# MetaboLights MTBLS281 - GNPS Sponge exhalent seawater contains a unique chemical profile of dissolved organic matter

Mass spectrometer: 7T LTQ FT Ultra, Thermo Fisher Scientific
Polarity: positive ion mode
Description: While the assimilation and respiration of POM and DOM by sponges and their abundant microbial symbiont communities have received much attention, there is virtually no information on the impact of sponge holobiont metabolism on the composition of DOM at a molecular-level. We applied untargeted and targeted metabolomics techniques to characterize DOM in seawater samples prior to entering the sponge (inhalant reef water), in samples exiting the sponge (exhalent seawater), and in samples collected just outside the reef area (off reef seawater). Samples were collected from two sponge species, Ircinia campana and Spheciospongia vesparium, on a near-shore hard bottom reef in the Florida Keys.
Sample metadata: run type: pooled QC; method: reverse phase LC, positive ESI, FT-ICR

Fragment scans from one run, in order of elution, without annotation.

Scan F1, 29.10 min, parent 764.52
```text
- 636.5294[100%]
- 746.4758[77%]
- 376.2351[60%]
- 747.5518[54%]
- 516.3661[46%]
- 468.1041[45%]
- 687.7083[42%]
- 702.2863[41%]
- 705.4848[37%]
- 395.0277[36%]
```

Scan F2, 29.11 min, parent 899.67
```text
- 881.8810[100%]
- 860.6496[86%]
- 880.6603[80%]
- 881.3787[50%]
- 614.2661[46%]
- 585.3721[45%]
- 877.9955[45%]
- 447.4320[42%]
- 731.0895[41%]
- 333.1800[39%]
```

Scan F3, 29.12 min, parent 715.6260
```text
- 697.3086[100%]
- 679.1257[37%]
- 669.2277[34%]
- 674.2009[26%]
- 595.6036[19%]
- 698.2571[19%]
- 371.2380[16%]
- 657.3633[15%]
- 671.3926[15%]
- 661.2941[15%]
```

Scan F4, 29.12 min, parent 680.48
```text
- 663.3459[100%]
- 662.3788[98%]
- 644.3698[55%]
- 661.8388[44%]
- 413.3049[41%]
- 636.2388[41%]
- 505.5125[41%]
- 387.1100[40%]
- 621.2297[36%]
- 489.1127[33%]
```

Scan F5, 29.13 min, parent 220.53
```text
- 203.0732[100%]
- 202.1055[94%]
- 204.1868[50%]
- 178.1315[46%]
- 179.0789[42%]
- 177.0136[29%]
- 192.1227[27%]
- 176.1244[24%]
- 193.1864[24%]
- 164.0597[20%]
```

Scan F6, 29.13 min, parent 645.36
```text
- 627.3982[100%]
- 626.5908[37%]
- 617.2609[35%]
- 628.2745[26%]
- 616.6349[26%]
- 601.1161[24%]
- 599.3377[23%]
- 583.4310[18%]
- 603.3810[18%]
- 446.7028[18%]
```

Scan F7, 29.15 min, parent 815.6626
```text
- 757.5771[100%]
- 797.5426[91%]
- 773.3468[70%]
- 725.3217[59%]
- 757.0536[43%]
- 683.2210[34%]
- 519.1664[28%]
- 798.2388[25%]
- 377.3241[20%]
- 771.2244[20%]
```

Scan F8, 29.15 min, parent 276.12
```text
- 258.0857[100%]
- 230.1710[23%]
- 248.1321[22%]
- 232.0607[21%]
- 257.1625[20%]
- 259.0783[17%]
- 216.1245[17%]
- 218.0522[16%]
- 234.1151[15%]
- 231.0410[15%]
```

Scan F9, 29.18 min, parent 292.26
```text
- 219.0882[100%]
- 274.0880[50%]
- 275.0681[24%]
- 232.0867[13%]
- 264.1171[13%]
- 233.0520[9%]
- 250.0451[9%]
- 246.1236[9%]
- 247.1245[9%]
- 248.1352[8%]
```

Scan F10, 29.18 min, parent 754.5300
```text
- 695.3150[100%]
- 571.3549[22%]
- 736.3701[7%]
- 396.2386[7%]
- 737.2966[6%]
- 431.1162[5%]
- 439.1685[5%]
- 666.1556[4%]
- 613.6055[4%]
```

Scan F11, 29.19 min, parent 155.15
```text
- 72.9682[100%]
- 113.8469[46%]
- 137.1280[8%]
- 111.9236[7%]
- 127.0158[6%]
- 137.8557[5%]
- 113.0579[5%]
```

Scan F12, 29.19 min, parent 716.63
```text
- 698.2054[100%]
- 699.4626[31%]
- 540.4582[30%]
- 526.1227[20%]
- 384.2397[19%]
- 588.1559[19%]
- 619.0661[17%]
- 311.3168[16%]
- 384.9634[14%]
- 672.0145[13%]
```

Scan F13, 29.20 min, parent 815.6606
```text
- 758.2803[100%]
- 774.4208[89%]
- 758.8044[44%]
- 798.5161[36%]
- 773.2913[34%]
- 726.4539[31%]
- 668.1511[26%]
- 757.5515[22%]
- 778.7647[21%]
- 576.1786[20%]
```

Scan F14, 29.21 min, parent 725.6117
```text
- 431.0148[100%]
- 707.1469[20%]
- 683.2443[11%]
- 449.1760[10%]
- 445.3370[10%]
- 472.2586[9%]
- 689.4556[8%]
- 682.5208[8%]
- 472.9355[7%]
- 681.4170[6%]
```

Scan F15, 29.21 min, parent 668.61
```text
- 650.3549[100%]
- 651.3087[70%]
- 625.2296[60%]
- 624.2560[51%]
- 438.2674[48%]
- 623.3698[42%]
- 621.7971[38%]
- 632.9214[37%]
- 481.3897[27%]
- 586.2380[25%]
```

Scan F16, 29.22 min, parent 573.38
```text
- 555.2391[100%]
- 531.2693[97%]
- 489.4070[93%]
- 529.3833[58%]
- 537.2049[52%]
- 530.3308[43%]
- 513.3722[30%]
- 556.1583[29%]
- 554.4846[26%]
- 528.0234[25%]
```

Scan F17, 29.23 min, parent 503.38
```text
- 487.1566[100%]
- 485.0503[79%]
- 486.0699[34%]
- 193.1118[26%]
- 456.9791[25%]
- 467.3185[22%]
- 460.3872[22%]
- 459.2629[19%]
- 475.2344[18%]
- 445.0011[14%]
```

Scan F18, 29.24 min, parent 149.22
```text
- 107.9240[100%]
- 120.9786[50%]
- 106.8971[21%]
- 66.9381[12%]
- 133.1461[11%]
- 133.8961[10%]
- 81.0209[9%]
- 122.0828[6%]
- 92.9256[5%]
- 94.0389[4%]
```

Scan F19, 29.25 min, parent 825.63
```text
- 740.2476[100%]
- 721.6866[99%]
- 636.3742[89%]
- 688.7812[85%]
- 807.4180[84%]
- 779.1654[80%]
- 785.4541[79%]
- 806.3341[66%]
- 788.2921[64%]
- 437.3280[57%]
```

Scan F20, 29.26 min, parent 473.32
```text
- 417.1926[100%]
- 413.2280[47%]
- 431.2589[43%]
- 361.1590[29%]
- 455.1847[14%]
- 456.1676[6%]
- 454.1244[5%]
```

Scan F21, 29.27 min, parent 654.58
```text
- 636.2428[100%]
- 383.3509[94%]
- 485.0390[31%]
- 389.2750[31%]
- 653.0744[28%]
- 611.3913[28%]
- 637.5134[23%]
- 384.3657[22%]
- 613.0060[22%]
- 201.2160[21%]
```

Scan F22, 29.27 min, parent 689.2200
```text
- 671.4016[100%]
- 670.4161[72%]
- 642.7916[33%]
- 652.1955[24%]
- 645.1849[21%]
- 661.3667[19%]
- 644.2617[18%]
- 560.5938[15%]
- 484.1624[14%]
- 553.0008[14%]
```

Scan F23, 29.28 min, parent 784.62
```text
- 766.3930[100%]
- 748.8990[60%]
- 657.5907[52%]
- 738.4810[49%]
- 740.4428[47%]
- 546.3203[46%]
- 737.8101[41%]
- 576.0740[40%]
- 429.0701[30%]
- 606.2166[27%]
```

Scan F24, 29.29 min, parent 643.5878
```text
- 625.1240[100%]
- 626.3730[37%]
- 613.4865[31%]
- 599.3159[27%]
- 575.3867[24%]
- 571.0391[22%]
- 432.3654[20%]
- 600.2178[20%]
- 597.1654[18%]
- 598.2017[18%]
```

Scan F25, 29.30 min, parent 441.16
```text
- 423.1904[100%]
- 422.2093[51%]
- 397.2363[24%]
- 396.1638[22%]
- 405.0744[21%]
- 424.1224[19%]
- 369.1694[14%]
- 395.1457[13%]
- 382.1980[10%]
- 373.0442[10%]
```

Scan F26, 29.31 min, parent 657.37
```text
- 639.3015[100%]
- 640.2556[54%]
- 569.2712[28%]
- 638.3887[27%]
- 613.3255[27%]
- 619.4603[22%]
- 597.4904[20%]
- 379.2228[19%]
- 614.3801[19%]
- 613.8539[18%]
```

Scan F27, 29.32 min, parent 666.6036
```text
- 649.2351[100%]
- 602.2745[46%]
- 623.1913[39%]
- 508.3576[38%]
- 622.2778[36%]
- 648.4033[35%]
- 625.0453[35%]
- 619.8376[29%]
- 348.1819[28%]
- 621.4307[26%]
```

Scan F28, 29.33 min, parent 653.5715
```text
- 383.1959[100%]
- 407.3222[36%]
- 635.9990[34%]
- 609.3076[29%]
- 635.1752[26%]
- 401.2769[24%]
- 355.3143[23%]
- 610.2801[20%]
- 341.3753[16%]
- 389.4482[14%]
```

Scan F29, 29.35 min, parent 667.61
```text
- 649.4908[100%]
- 650.4221[100%]
- 623.3619[38%]
- 639.3140[32%]
- 369.8664[22%]
- 621.1433[22%]
- 648.9473[22%]
- 325.9785[21%]
- 521.2354[20%]
- 626.0497[19%]
```

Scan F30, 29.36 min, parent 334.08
```text
- 316.1938[100%]
- 315.1870[51%]
- 288.1172[30%]
- 289.1359[22%]
- 306.1440[20%]
- 290.3088[19%]
- 305.1819[19%]
- 317.0589[16%]
- 274.0927[14%]
- 272.0485[12%]
```

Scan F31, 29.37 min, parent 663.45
```text
- 607.2753[100%]
- 551.1194[48%]
- 543.4420[8%]
- 645.5535[5%]
```

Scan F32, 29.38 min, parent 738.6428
```text
- 721.6779[100%]
- 694.7182[76%]
- 676.4349[66%]
- 720.9477[60%]
- 671.4216[59%]
- 709.3973[58%]
- 720.2875[54%]
- 349.1777[48%]
- 342.2915[42%]
- 611.5287[42%]
```

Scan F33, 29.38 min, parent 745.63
```text
- 727.2897[100%]
- 641.0264[22%]
- 558.2755[22%]
- 683.0739[20%]
- 699.0067[16%]
- 369.1599[15%]
- 396.2370[15%]
- 672.8619[14%]
- 684.3627[13%]
- 388.1480[13%]
```

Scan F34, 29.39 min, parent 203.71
```text
- 185.9682[100%]
- 162.0107[76%]
- 176.0733[58%]
- 175.0124[50%]
- 187.0453[37%]
- 162.9973[36%]
- 188.0450[31%]
- 126.1250[31%]
- 184.9646[31%]
- 134.0753[31%]
```

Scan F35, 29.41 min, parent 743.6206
```text
- 725.3820[100%]
- 699.2786[22%]
- 676.1380[14%]
- 696.7780[13%]
- 224.1658[12%]
- 441.8127[11%]
- 429.4190[10%]
- 547.3322[10%]
- 486.2536[10%]
- 520.0958[10%]
```

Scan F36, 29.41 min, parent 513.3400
```text
- 495.1932[100%]
- 469.2858[43%]
- 496.3568[32%]
- 467.2163[28%]
- 468.2602[27%]
- 441.4164[25%]
- 486.0991[25%]
- 485.1946[23%]
- 483.2784[22%]
- 410.2613[20%]
```

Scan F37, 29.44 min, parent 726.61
```text
- 432.1660[100%]
- 431.0474[98%]
- 708.4140[57%]
- 446.4152[28%]
- 642.3943[26%]
- 680.2041[25%]
- 377.1056[23%]
- 682.4547[22%]
- 683.9601[19%]
- 415.3172[19%]
```

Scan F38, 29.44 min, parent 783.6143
```text
- 765.5674[100%]
- 724.5210[43%]
- 461.3174[40%]
- 655.5286[35%]
- 482.9231[31%]
- 552.7354[31%]
- 443.4382[31%]
- 430.2629[28%]
- 673.9144[27%]
- 559.3865[27%]
```

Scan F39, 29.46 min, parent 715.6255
```text
- 679.6348[100%]
- 697.5398[65%]
- 543.3495[63%]
- 449.1873[53%]
- 602.2552[43%]
- 657.2876[43%]
- 552.9385[41%]
- 698.0911[40%]
- 671.2968[38%]
- 587.4580[36%]
```

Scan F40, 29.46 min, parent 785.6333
```text
- 683.0496[100%]
- 743.4108[63%]
- 495.1366[23%]
- 431.2032[21%]
- 657.5193[17%]
- 409.3066[17%]
- 423.0617[13%]
- 460.0668[11%]
- 491.2737[11%]
- 743.9645[11%]
```

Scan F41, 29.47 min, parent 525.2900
```text
- 507.2498[100%]
- 508.1714[34%]
- 506.4445[22%]
- 481.1087[20%]
- 478.9843[13%]
- 463.4818[12%]
- 464.3916[11%]
- 488.9384[11%]
- 468.0176[10%]
- 437.3055[10%]
```

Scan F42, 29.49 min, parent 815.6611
```text
- 757.4361[100%]
- 773.3414[61%]
- 771.4545[18%]
- 772.7171[16%]
- 796.9532[12%]
- 403.3881[10%]
- 725.5684[10%]
- 797.6972[9%]
- 439.2995[9%]
- 798.9880[8%]
```

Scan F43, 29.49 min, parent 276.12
```text
- 258.1058[100%]
- 248.1528[31%]
- 230.1662[29%]
- 232.0924[29%]
- 259.1151[21%]
- 257.1501[19%]
- 216.1728[19%]
- 234.1084[19%]
- 231.0094[18%]
- 217.0803[16%]
```

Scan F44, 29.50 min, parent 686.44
```text
- 640.1776[100%]
- 667.2600[80%]
- 668.5234[77%]
- 598.2631[61%]
- 669.3617[57%]
- 415.7871[52%]
- 667.9315[49%]
- 642.1505[44%]
- 358.2925[40%]
- 643.3677[39%]
```

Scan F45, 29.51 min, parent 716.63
```text
- 589.4053[100%]
- 698.0975[96%]
- 554.1277[62%]
- 671.2524[58%]
- 673.1284[52%]
- 698.7458[51%]
- 501.4322[48%]
- 338.2116[43%]
- 613.2718[43%]
- 613.8186[42%]
```

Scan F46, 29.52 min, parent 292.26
```text
- 219.1498[100%]
- 274.1237[44%]
- 275.0666[24%]
- 246.1526[12%]
- 250.0540[11%]
- 233.1736[10%]
- 264.1753[10%]
- 248.2298[7%]
- 216.1624[6%]
- 232.0779[5%]
```

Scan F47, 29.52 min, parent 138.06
```text
- 96.8945[100%]
- 120.9537[44%]
- 111.0898[33%]
- 109.9414[23%]
- 95.0183[15%]
- 122.8764[12%]
- 68.9783[10%]
- 56.0388[9%]
- 116.9960[7%]
```

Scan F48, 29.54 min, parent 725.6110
```text
- 431.0464[100%]
- 449.0929[22%]
- 445.2357[19%]
- 707.2114[16%]
- 473.1226[16%]
- 678.9012[11%]
- 392.2363[9%]
- 708.2716[9%]
- 640.4905[7%]
- 410.6524[7%]
```

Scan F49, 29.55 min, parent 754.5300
```text
- 695.3254[100%]
- 736.3367[36%]
- 571.5156[34%]
- 459.9957[6%]
- 434.2042[6%]
- 686.9642[5%]
- 653.5702[5%]
- 459.2852[5%]
- 367.1608[4%]
```

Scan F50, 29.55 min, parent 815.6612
```text
- 798.4695[100%]
- 758.3207[96%]
- 800.4272[62%]
- 686.5370[60%]
- 758.8611[57%]
- 635.3162[46%]
- 726.4199[46%]
- 473.1762[41%]
- 774.4327[40%]
- 777.6583[38%]
```

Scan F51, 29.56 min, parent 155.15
```text
- 72.9174[100%]
- 113.8505[56%]
- 112.0477[6%]
- 137.0579[5%]
- 138.0410[5%]
```

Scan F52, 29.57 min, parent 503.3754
```text
- 487.2006[100%]
- 485.2030[81%]
- 486.2119[62%]
- 476.2579[25%]
- 459.3229[23%]
- 457.3987[20%]
- 460.1935[19%]
- 445.0611[18%]
- 193.0898[18%]
- 435.0749[16%]
```

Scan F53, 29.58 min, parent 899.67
```text
- 822.6038[100%]
- 761.6674[70%]
- 633.0543[56%]
- 439.3080[55%]
- 387.4757[51%]
- 467.5638[47%]
- 681.3320[44%]
- 619.4667[43%]
- 576.3231[43%]
- 853.9357[41%]
```

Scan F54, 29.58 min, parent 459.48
```text
- 441.1744[100%]
- 442.2202[96%]
- 417.0740[34%]
- 416.1952[29%]
- 415.2139[25%]
- 431.3006[24%]
- 412.8968[21%]
- 423.3638[19%]
- 399.2375[18%]
- 305.1107[13%]
```

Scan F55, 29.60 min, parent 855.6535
```text
- 519.1317[100%]
- 801.5640[48%]
- 735.6516[47%]
- 465.2536[46%]
- 427.3861[46%]
- 409.0819[45%]
- 837.5353[43%]
- 776.8286[41%]
- 687.0649[39%]
- 787.1227[37%]
```

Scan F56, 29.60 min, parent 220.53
```text
- 203.1005[100%]
- 202.0464[85%]
- 204.0717[60%]
- 178.0474[38%]
- 179.0806[34%]
- 205.1774[23%]
- 190.1523[20%]
- 161.0239[20%]
- 192.1810[20%]
- 176.1615[18%]
```

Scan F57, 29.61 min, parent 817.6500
```text
- 759.4393[100%]
- 775.4191[52%]
- 684.9717[46%]
- 443.1218[46%]
- 777.0526[45%]
- 740.9579[45%]
- 799.0630[35%]
- 744.8250[30%]
- 748.4206[30%]
- 697.2767[29%]
```

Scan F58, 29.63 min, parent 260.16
```text
- 242.1325[100%]
- 243.1918[64%]
- 218.0609[39%]
- 232.0786[38%]
- 231.1597[37%]
- 217.1252[35%]
- 216.0798[31%]
- 230.0670[28%]
- 214.1094[28%]
- 215.1449[25%]
```

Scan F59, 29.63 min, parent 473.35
```text
- 413.2929[100%]
- 431.2410[97%]
- 456.2368[41%]
- 455.1760[34%]
- 430.3398[16%]
- 429.1988[12%]
- 427.1878[9%]
- 415.0952[8%]
- 454.3162[7%]
- 445.3029[7%]
```

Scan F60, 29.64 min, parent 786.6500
```text
- 728.1519[100%]
- 768.3740[94%]
- 663.1871[82%]
- 744.5324[53%]
- 683.4870[49%]
- 684.3086[44%]
- 579.7756[40%]
- 561.7144[36%]
- 758.2287[36%]
- 730.4560[34%]
```
